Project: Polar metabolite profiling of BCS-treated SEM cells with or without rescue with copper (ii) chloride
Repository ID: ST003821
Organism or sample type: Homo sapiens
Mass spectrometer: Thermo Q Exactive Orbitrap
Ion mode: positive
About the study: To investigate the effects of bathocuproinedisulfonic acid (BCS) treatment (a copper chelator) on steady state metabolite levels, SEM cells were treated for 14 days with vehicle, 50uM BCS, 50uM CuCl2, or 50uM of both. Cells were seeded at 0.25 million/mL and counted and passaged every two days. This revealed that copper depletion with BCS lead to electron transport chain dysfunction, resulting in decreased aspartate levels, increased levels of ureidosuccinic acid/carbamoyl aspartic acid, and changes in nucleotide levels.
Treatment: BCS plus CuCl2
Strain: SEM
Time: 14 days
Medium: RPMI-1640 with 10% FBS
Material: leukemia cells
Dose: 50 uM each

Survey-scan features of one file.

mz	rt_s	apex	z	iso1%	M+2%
617.818	763	1.4e5	-	-	-
189.179	765	1.2e5	-	-	-
279.011	766	4.8e5	1	10	-
424.101	766	1.9e5	-	-	-
618.069	766	1.5e5	-	-	-
294.984	766	7.9e4	-	-	-
547.080	766	6.9e4	-	-	-
257.029	768	1.8e5	-	-	-
115.087	769	1.9e5	-	-	-
369.248	771	3.1e5	1	21	-
116.071	772	8.2e5	1	5	-
272.022	776	1.1e5	-	-	-
300.053	777	9.8e4	-	-	-
706.364	777	6.3e4	-	-	-
157.170	779	4.6e5	-	-	-
706.221	779	1.1e5	-	-	-
405.026	780	1.8e5	-	-	-
377.031	780	6.1e4	-	-	-
400.070	782	1.3e5	-	-	-
617.692	782	6.4e4	-	-	-
89.071	785	8.1e4	-	-	-
706.078	786	1.1e5	-	-	-
605.003	786	7.2e4	-	-	-
563.975	788	6.4e5	1	25	18
709.929	788	3.3e5	-	-	-
545.967	788	2.3e5	1	25	-
586.992	788	1.2e5	-	-	-
562.991	788	8.5e4	-	-	-
162.132	788	8.5e4	-	-	-
567.945	788	7.6e4	-	-	-
828.587	788	7.2e4	-	-	-
598.067	789	2.2e5	1	14	-
405.008	789	1.9e5	-	-	-
545.982	789	1.7e5	-	-	-
585.958	789	1.1e5	-	-	-
200.103	789	8.8e4	-	-	-
144.102	791	4.4e5	1	9	-
603.023	791	9.6e4	-	-	-
710.216	792	1.8e5	-	-	-
617.943	792	1.7e5	-	-	-
